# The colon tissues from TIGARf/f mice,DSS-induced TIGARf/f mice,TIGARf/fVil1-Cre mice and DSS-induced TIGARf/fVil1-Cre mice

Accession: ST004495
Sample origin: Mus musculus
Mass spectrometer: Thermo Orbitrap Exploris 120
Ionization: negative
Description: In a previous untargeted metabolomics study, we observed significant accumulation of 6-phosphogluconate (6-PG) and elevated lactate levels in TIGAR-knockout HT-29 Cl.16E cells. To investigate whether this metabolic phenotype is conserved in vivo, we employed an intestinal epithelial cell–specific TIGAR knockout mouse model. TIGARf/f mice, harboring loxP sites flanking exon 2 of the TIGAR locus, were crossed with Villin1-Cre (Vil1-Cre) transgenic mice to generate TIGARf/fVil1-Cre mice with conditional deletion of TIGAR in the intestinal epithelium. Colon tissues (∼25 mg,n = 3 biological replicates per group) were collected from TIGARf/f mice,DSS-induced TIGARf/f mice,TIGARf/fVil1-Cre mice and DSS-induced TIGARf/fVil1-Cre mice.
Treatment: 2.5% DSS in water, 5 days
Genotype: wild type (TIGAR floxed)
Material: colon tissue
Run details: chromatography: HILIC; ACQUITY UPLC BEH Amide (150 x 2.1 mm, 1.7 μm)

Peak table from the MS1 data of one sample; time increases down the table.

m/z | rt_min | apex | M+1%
91.0583 | 1.37 | 7.7e5 | -
235.1376 | 1.37 | 7.7e5 | -
901.5190 | 1.37 | 7.1e5 | 51
176.0353 | 1.37 | 6.6e5 | -
538.4110 | 1.37 | 5.8e5 | -
203.0872 | 1.37 | 5.5e5 | -
360.2209 | 1.37 | 4.9e5 | -
88.2792 | 1.37 | 4.0e5 | -
91.1698 | 1.37 | 3.9e5 | -
248.1656 | 1.37 | 3.3e5 | -
620.4527 | 1.37 | 2.9e5 | -
555.4419 | 1.37 | 2.8e5 | -
88.3916 | 1.37 | 2.8e5 | -
447.3607 | 1.37 | 2.8e5 | -
902.4773 | 1.37 | 2.6e5 | 59
119.9761 | 1.37 | 2.2e5 | -
917.4284 | 1.37 | 2.2e5 | -
91.2823 | 1.37 | 2.1e5 | -
88.5031 | 1.37 | 1.8e5 | -
224.0564 | 1.37 | 1.7e5 | -
441.3005 | 1.37 | 1.7e5 | -
915.4799 | 1.37 | 1.6e5 | -
274.1120 | 1.37 | 1.5e5 | -
135.8948 | 1.37 | 1.3e5 | -
481.1634 | 1.37 | 1.3e5 | -
789.5075 | 1.38 | 6.6e5 | -
875.5051 | 1.38 | 6.5e5 | 47
653.5149 | 1.38 | 6.2e5 | 37
213.1496 | 1.38 | 6.0e5 | -
250.0755 | 1.38 | 5.3e5 | -
85.7249 | 1.38 | 3.2e5 | -
789.4686 | 1.38 | 2.5e5 | -
133.0507 | 1.38 | 2.3e5 | -
244.9652 | 1.38 | 2.2e5 | -
490.3572 | 1.38 | 2.2e5 | -
981.5063 | 1.38 | 2.1e5 | -
251.1286 | 1.38 | 2.0e5 | -
488.3411 | 1.38 | 2.0e5 | -
283.2281 | 1.38 | 1.8e5 | -
221.1218 | 1.38 | 1.6e5 | -
141.0133 | 1.38 | 1.4e5 | -
333.2071 | 1.38 | 1.1e6 | -
743.4861 | 1.38 | 1.0e6 | 43
85.5010 | 1.38 | 9.2e5 | -
273.1344 | 1.38 | 7.2e5 | -
361.1990 | 1.38 | 6.9e5 | 29
745.4988 | 1.38 | 6.7e5 | -
723.4875 | 1.38 | 5.6e5 | -
462.3256 | 1.38 | 5.6e5 | -
225.1108 | 1.38 | 5.4e5 | -
253.1081 | 1.38 | 5.2e5 | -
233.0965 | 1.38 | 4.4e5 | -
166.0146 | 1.38 | 4.0e5 | -
334.2063 | 1.38 | 3.8e5 | -
85.6124 | 1.38 | 3.7e5 | -
222.0021 | 1.38 | 3.4e5 | -
460.3096 | 1.38 | 3.4e5 | -
670.5049 | 1.38 | 3.4e5 | -
381.3370 | 1.38 | 3.3e5 | -
245.0568 | 1.38 | 3.2e5 | -
239.1653 | 1.38 | 3.1e5 | -
351.2153 | 1.38 | 2.9e5 | -
741.4702 | 1.38 | 2.6e5 | -
261.1860 | 1.38 | 2.5e5 | -
179.1077 | 1.38 | 2.1e5 | -
251.1653 | 1.38 | 2.0e5 | -
765.4693 | 1.38 | 1.8e5 | -
94.0298 | 1.38 | 1.8e5 | -
85.8364 | 1.38 | 1.8e5 | -
273.1495 | 1.38 | 1.5e5 | -
878.4783 | 1.38 | 1.5e5 | -
225.0077 | 1.39 | 1.0e6 | -
851.5053 | 1.39 | 8.8e5 | 43
709.5022 | 1.39 | 7.7e5 | 46
853.5180 | 1.39 | 4.8e5 | -
203.0817 | 1.39 | 4.7e5 | -
267.1967 | 1.39 | 3.9e5 | -
233.1547 | 1.39 | 3.5e5 | -
613.4844 | 1.39 | 3.4e5 | -
518.3229 | 1.39 | 3.4e5 | -
567.3663 | 1.39 | 3.1e5 | -
434.2956 | 1.39 | 3.1e5 | -
716.4456 | 1.39 | 2.8e5 | -
180.0313 | 1.39 | 2.8e5 | -
257.2122 | 1.39 | 2.1e5 | -
199.1340 | 1.39 | 1.9e5 | -
172.0403 | 1.39 | 1.4e5 | -
149.0609 | 1.39 | 6.8e5 | -
311.1504 | 1.39 | 5.9e5 | -
257.1394 | 1.39 | 5.0e5 | -
750.5047 | 1.39 | 4.8e5 | 43
311.2229 | 1.39 | 4.5e5 | -
774.5042 | 1.39 | 4.3e5 | -
327.2904 | 1.39 | 4.0e5 | -
335.2228 | 1.39 | 3.5e5 | -
406.2629 | 1.39 | 3.2e5 | -
225.1496 | 1.39 | 2.7e5 | -
776.5230 | 1.39 | 2.7e5 | -
355.3210 | 1.39 | 2.5e5 | -
344.2071 | 1.39 | 2.5e5 | -
255.1964 | 1.39 | 2.5e5 | -
800.5225 | 1.39 | 1.9e5 | -
801.5239 | 1.39 | 1.8e5 | -
183.1027 | 1.39 | 1.8e5 | -
359.2224 | 1.39 | 1.8e5 | -
353.3055 | 1.39 | 1.8e5 | -
332.1740 | 1.39 | 1.8e5 | -
285.1344 | 1.39 | 1.5e5 | -
210.1580 | 1.39 | 1.4e5 | -
347.2585 | 1.40 | 1.0e6 | 23
313.2385 | 1.40 | 7.5e5 | 16
277.1442 | 1.40 | 7.2e5 | 16
153.9816 | 1.40 | 6.5e5 | -
790.5085 | 1.40 | 5.5e5 | -
321.2435 | 1.40 | 4.3e5 | -
80.9652 | 1.40 | 4.3e5 | -
361.2380 | 1.40 | 4.1e5 | -
547.3269 | 1.40 | 3.4e5 | -
321.2200 | 1.40 | 3.1e5 | -
804.5169 | 1.40 | 2.6e5 | -
766.5097 | 1.40 | 2.4e5 | -
341.2691 | 1.40 | 2.3e5 | -
99.0088 | 1.40 | 2.2e5 | -
345.2425 | 1.40 | 2.1e5 | -
373.2592 | 1.40 | 2.0e5 | -
327.2543 | 1.40 | 2.0e5 | -
325.2747 | 1.40 | 1.8e5 | -
185.1183 | 1.40 | 1.7e5 | -
378.2299 | 1.40 | 1.4e5 | -
190.0509 | 1.40 | 8.6e5 | 13
764.5512 | 1.40 | 7.4e5 | 42
407.2434 | 1.40 | 4.7e5 | -
429.3007 | 1.40 | 3.7e5 | -
253.1808 | 1.40 | 3.1e5 | -
81.8361 | 1.40 | 2.8e5 | -
243.1966 | 1.40 | 2.3e5 | -
323.2593 | 1.40 | 2.1e5 | -
483.3109 | 1.40 | 2.1e5 | -
159.0564 | 1.40 | 2.0e5 | -
697.3914 | 1.40 | 1.9e5 | -
263.1653 | 1.40 | 1.7e5 | -
807.5178 | 1.41 | 9.1e5 | 45
722.5037 | 1.41 | 5.7e5 | 49
760.5199 | 1.41 | 2.2e5 | 55
530.3193 | 1.41 | 2.0e5 | -
883.5342 | 1.41 | 1.8e5 | -
571.3515 | 1.41 | 1.8e5 | -
219.0776 | 1.41 | 1.7e5 | -
783.5177 | 1.41 | 4.6e5 | 50
274.0833 | 1.41 | 4.1e5 | -
423.2384 | 1.41 | 2.8e5 | -
116.0353 | 1.41 | 2.2e5 | -
72.9931 | 1.41 | 1.4e5 | -
335.1478 | 1.41 | 1.3e5 | -
457.1819 | 1.42 | 1.0e6 | 26
305.0231 | 1.42 | 9.7e5 | 13
387.0257 | 1.42 | 6.5e5 | 13
539.1854 | 1.42 | 4.2e5 | -
381.0087 | 1.42 | 3.4e5 | -
451.1646 | 1.42 | 2.4e5 | -
117.0192 | 1.42 | 2.0e5 | -
609.3410 | 1.42 | 1.8e5 | -
473.1567 | 1.42 | 1.7e5 | -
109.0407 | 1.42 | 1.5e5 | -
621.1886 | 1.42 | 1.5e5 | -
551.0321 | 1.42 | 1.4e5 | -
358.1629 | 1.42 | 1.4e5 | -
533.1682 | 1.42 | 1.4e5 | -
223.0200 | 1.42 | 7.0e5 | -
95.0251 | 1.42 | 5.8e5 | -
391.1525 | 1.42 | 2.6e5 | 23
469.0289 | 1.42 | 2.3e5 | -
463.0119 | 1.42 | 2.2e5 | -
390.0002 | 1.42 | 1.6e5 | -
307.9977 | 1.42 | 1.6e5 | -
402.9996 | 1.42 | 1.4e5 | -
299.0061 | 1.43 | 7.2e5 | 8
297.1344 | 1.43 | 3.6e5 | -
256.0286 | 1.43 | 3.0e5 | -
189.0669 | 1.43 | 2.8e5 | -
427.1971 | 1.43 | 2.2e5 | -
259.1088 | 1.43 | 2.2e5 | -
460.1562 | 1.43 | 1.7e5 | -
463.1307 | 1.43 | 1.4e5 | -
174.0231 | 1.43 | 2.0e5 | -
283.0285 | 1.43 | 1.6e5 | -
587.3604 | 1.43 | 1.5e5 | -
119.9939 | 1.43 | 1.4e5 | -
192.9591 | 1.43 | 1.2e5 | -
220.1467 | 1.44 | 6.7e5 | -
232.0251 | 1.44 | 4.6e5 | 18
172.9579 | 1.44 | 3.6e5 | -
612.3177 | 1.44 | 3.4e5 | 41
356.1708 | 1.44 | 3.2e5 | -
351.1332 | 1.44 | 3.2e5 | 23
276.9432 | 1.44 | 2.3e5 | -
232.9246 | 1.44 | 2.1e5 | -
249.0187 | 1.44 | 2.1e5 | -
254.9609 | 1.44 | 1.9e5 | -
118.9809 | 1.44 | 1.7e5 | -
121.9441 | 1.44 | 1.6e5 | -
358.9456 | 1.44 | 1.5e5 | -
394.1267 | 1.44 | 1.5e5 | -
442.2907 | 1.44 | 1.5e5 | -
414.1764 | 1.44 | 1.3e5 | -
143.9915 | 1.44 | 1.0e6 | -
180.0163 | 1.44 | 8.7e5 | -
119.9470 | 1.44 | 5.0e5 | -
119.0170 | 1.44 | 4.6e5 | -
142.0203 | 1.44 | 3.4e5 | -
116.9725 | 1.44 | 3.0e5 | -
154.9474 | 1.44 | 3.0e5 | -
170.8332 | 1.44 | 2.4e5 | -
124.0016 | 1.44 | 1.9e5 | -
168.8362 | 1.44 | 1.6e5 | -
314.9277 | 1.44 | 1.5e5 | -
172.8304 | 1.44 | 1.4e5 | -
336.9097 | 1.44 | 1.4e5 | -
110.9580 | 1.45 | 1.7e5 | -
229.0618 | 1.45 | 2.2e5 | -
110.9758 | 1.45 | 5.4e5 | -
182.0459 | 1.45 | 2.6e5 | -
425.2549 | 1.46 | 1.8e5 | -
405.0788 | 1.47 | 3.6e5 | 20
299.0317 | 1.47 | 1.8e5 | -
114.0197 | 1.47 | 1.7e5 | -
487.0823 | 1.47 | 1.6e5 | -
326.0507 | 1.47 | 6.4e5 | 15
242.0700 | 1.47 | 1.4e5 | -
298.0239 | 1.47 | 1.3e5 | -
505.1349 | 1.47 | 1.3e5 | -
87.0087 | 1.48 | 1.0e6 | 5
144.8663 | 1.48 | 1.5e5 | -
97.0295 | 1.48 | 4.9e5 | -
115.0401 | 1.48 | 4.8e5 | -
73.0295 | 1.48 | 4.6e5 | -
71.0139 | 1.49 | 3.2e5 | -
598.4185 | 1.49 | 2.8e5 | 35
595.4441 | 1.49 | 1.6e5 | 44
133.0507 | 1.49 | 1.5e5 | -
99.0087 | 1.49 | 1.3e5 | -
279.1965 | 1.49 | 2.8e5 | 28
137.0244 | 1.49 | 2.2e5 | -
175.0513 | 1.50 | 3.9e5 | -
239.0310 | 1.50 | 1.3e5 | -
375.2899 | 1.51 | 1.9e5 | 30
200.0135 | 1.51 | 1.3e5 | -
171.8853 | 1.51 | 6.4e5 | -
757.7828 | 1.51 | 3.1e5 | -
486.8760 | 1.52 | 7.6e5 | -
502.8500 | 1.52 | 7.6e5 | -
587.8277 | 1.52 | 7.1e5 | -
417.8722 | 1.52 | 6.4e5 | -
571.8539 | 1.52 | 6.4e5 | -
197.9064 | 1.52 | 5.9e5 | -
152.9114 | 1.52 | 5.6e5 | -
222.9521 | 1.52 | 5.4e5 | -
672.8054 | 1.52 | 4.4e5 | -
240.9248 | 1.52 | 3.5e5 | -
688.7793 | 1.52 | 3.2e5 | -
199.9018 | 1.52 | 2.7e5 | -
773.7569 | 1.52 | 2.4e5 | -
858.7337 | 1.52 | 2.0e5 | -
241.9226 | 1.52 | 2.0e5 | -
106.9184 | 1.52 | 2.0e5 | -
741.8088 | 1.52 | 1.8e5 | -
842.7601 | 1.52 | 1.8e5 | -
242.9203 | 1.52 | 1.7e5 | -
496.8334 | 1.52 | 1.3e5 | -
565.8370 | 1.52 | 1.2e5 | -
249.8920 | 1.52 | 4.8e5 | -
240.9021 | 1.52 | 3.6e5 | -
480.8591 | 1.52 | 2.1e5 | -
332.8951 | 1.52 | 1.9e5 | -
433.8461 | 1.52 | 1.9e5 | -
206.9746 | 1.52 | 1.8e5 | -
226.8695 | 1.52 | 1.4e5 | -
161.9136 | 1.53 | 4.7e5 | -
603.8018 | 1.53 | 3.5e5 | -
518.8241 | 1.53 | 3.1e5 | -
656.8315 | 1.53 | 3.0e5 | -
222.8742 | 1.53 | 2.8e5 | -
201.9061 | 1.53 | 2.1e5 | -
162.9399 | 1.53 | 2.1e5 | -
115.9207 | 1.53 | 1.5e5 | -
627.4993 | 1.53 | 1.4e5 | 49
316.9211 | 1.53 | 6.4e5 | -
224.8712 | 1.53 | 2.9e5 | -
156.9634 | 1.53 | 2.5e5 | -
151.0262 | 1.53 | 1.9e5 | -
193.0367 | 1.54 | 4.6e5 | -
134.8946 | 1.54 | 2.4e5 | -
129.0921 | 1.55 | 2.6e5 | -
205.0618 | 1.56 | 2.0e5 | -
184.9277 | 1.57 | 2.5e5 | -
433.3451 | 1.57 | 2.5e5 | -
93.0094 | 1.57 | 1.6e5 | -
231.0411 | 1.57 | 4.3e5 | 12
348.2750 | 1.58 | 9.6e5 | 21
125.0972 | 1.58 | 1.6e5 | -
199.1339 | 1.58 | 1.4e5 | -
289.0830 | 1.58 | 2.9e5 | 15
277.0828 | 1.58 | 1.5e5 | -
163.0612 | 1.58 | 1.4e5 | -
165.0054 | 1.59 | 1.3e5 | -
171.0121 | 1.60 | 5.0e5 | 12
201.1132 | 1.61 | 2.8e5 | -
285.2071 | 1.61 | 1.9e5 | -
255.1238 | 1.61 | 1.8e5 | -
265.1809 | 1.61 | 1.7e5 | -
771.5169 | 1.61 | 1.7e5 | 52
153.9816 | 1.61 | 1.5e5 | -
785.1721 | 1.61 | 2.4e5 | -
267.1966 | 1.61 | 2.4e5 | -
333.2072 | 1.62 | 5.4e5 | -
204.0778 | 1.62 | 3.6e5 | -
415.2099 | 1.62 | 1.8e5 | 24
786.1759 | 1.62 | 1.2e5 | -
283.1187 | 1.63 | 4.6e5 | -
315.1966 | 1.63 | 4.1e5 | 23
188.0352 | 1.63 | 1.3e5 | -
387.0256 | 1.63 | 4.2e5 | 15
469.0290 | 1.63 | 1.9e5 | -
189.0669 | 1.64 | 1.1e6 | 13
297.1345 | 1.64 | 6.2e5 | 17
269.1313 | 1.64 | 3.4e5 | 28
305.0231 | 1.64 | 7.0e5 | -
187.0513 | 1.64 | 1.7e5 | -
228.0449 | 1.65 | 2.0e5 | -
173.0356 | 1.65 | 1.3e5 | -
171.0564 | 1.65 | 9.4e5 | -
789.5075 | 1.65 | 1.4e5 | -
747.5180 | 1.66 | 4.4e5 | -
313.2385 | 1.66 | 1.3e5 | -
112.9856 | 1.66 | 5.0e5 | -
745.5027 | 1.66 | 2.6e5 | 46
431.1070 | 1.66 | 1.3e5 | -
211.0360 | 1.67 | 5.8e5 | 10
185.0356 | 1.67 | 2.3e5 | -
236.9919 | 1.67 | 1.7e5 | -
391.1525 | 1.67 | 1.5e5 | -
271.2279 | 1.67 | 8.4e5 | 22
378.1529 | 1.67 | 6.6e5 | 22
457.1819 | 1.67 | 3.6e5 | 20
206.0108 | 1.67 | 2.7e5 | -
220.1467 | 1.67 | 2.5e5 | -
246.0408 | 1.67 | 2.1e5 | -
351.1334 | 1.67 | 1.6e5 | -
539.1852 | 1.67 | 1.3e5 | -
336.0838 | 1.68 | 7.0e5 | -
87.0087 | 1.68 | 3.8e5 | -
748.5214 | 1.68 | 2.1e5 | 28
315.2540 | 1.68 | 1.3e5 | -
353.2303 | 1.68 | 1.8e5 | -
373.1013 | 1.69 | 3.7e5 | -
323.0762 | 1.70 | 1.6e5 | -
376.0757 | 1.70 | 2.3e5 | -
205.0618 | 1.70 | 2.0e5 | -
299.2592 | 1.71 | 2.3e5 | 19
351.2171 | 1.71 | 3.2e5 | 16
241.1809 | 1.71 | 2.4e5 | -
453.3006 | 1.71 | 1.4e5 | -
112.9856 | 1.72 | 4.1e5 | -
225.9945 | 1.72 | 2.1e5 | -
229.0618 | 1.72 | 2.8e5 | 18
121.9441 | 1.73 | 1.9e5 | -
115.0764 | 1.74 | 7.2e5 | -
197.0794 | 1.74 | 2.2e5 | -
185.1183 | 1.77 | 2.1e5 | -
187.0975 | 1.78 | 2.9e5 | -
228.0779 | 1.78 | 1.9e5 | -
111.0816 | 1.78 | 1.8e5 | -
269.1008 | 1.78 | 1.3e5 | -
221.0061 | 1.78 | 2.0e5 | -
271.2279 | 1.79 | 5.7e5 | 20
351.2171 | 1.79 | 2.5e5 | -
86.0247 | 1.80 | 6.5e5 | -
305.0779 | 1.82 | 6.7e5 | -
112.9856 | 1.82 | 4.4e5 | -
297.1345 | 1.82 | 2.5e5 | -
435.3589 | 1.83 | 1.3e5 | -
517.2865 | 1.83 | 1.3e5 | -
86.0247 | 1.84 | 9.9e5 | 4
348.2750 | 1.86 | 3.0e5 | -
86.0247 | 1.87 | 9.9e5 | -
201.9430 | 1.87 | 8.1e5 | -
239.1653 | 1.87 | 5.1e5 | 17
157.9532 | 1.87 | 2.4e5 | -
243.1966 | 1.87 | 1.6e5 | -
142.9297 | 1.87 | 1.4e5 | -
736.5194 | 1.88 | 3.3e5 | 44
160.0615 | 1.88 | 4.1e5 | -
335.1478 | 1.88 | 2.5e5 | 19
233.0931 | 1.88 | 4.4e5 | 15
253.1445 | 1.89 | 9.8e5 | 18
189.0343 | 1.89 | 1.4e5 | -
270.2074 | 1.89 | 2.1e5 | -
177.0921 | 1.90 | 1.1e6 | 13
414.2128 | 1.90 | 4.3e5 | 24
259.0952 | 1.90 | 3.3e5 | -
